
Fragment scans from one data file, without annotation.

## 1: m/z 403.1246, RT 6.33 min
- (68.9845, 468)
- (101.0203, 1087)
- (111.0106, 607)
- (139.0367, 4937)
- (195.0714, 938)
- (209.0458, 2698)
- (223.0606, 3694)
- (224.0763, 592)
- (241.0715, 10000)
- (242.0759, 1548)
- (403.1254, 837)
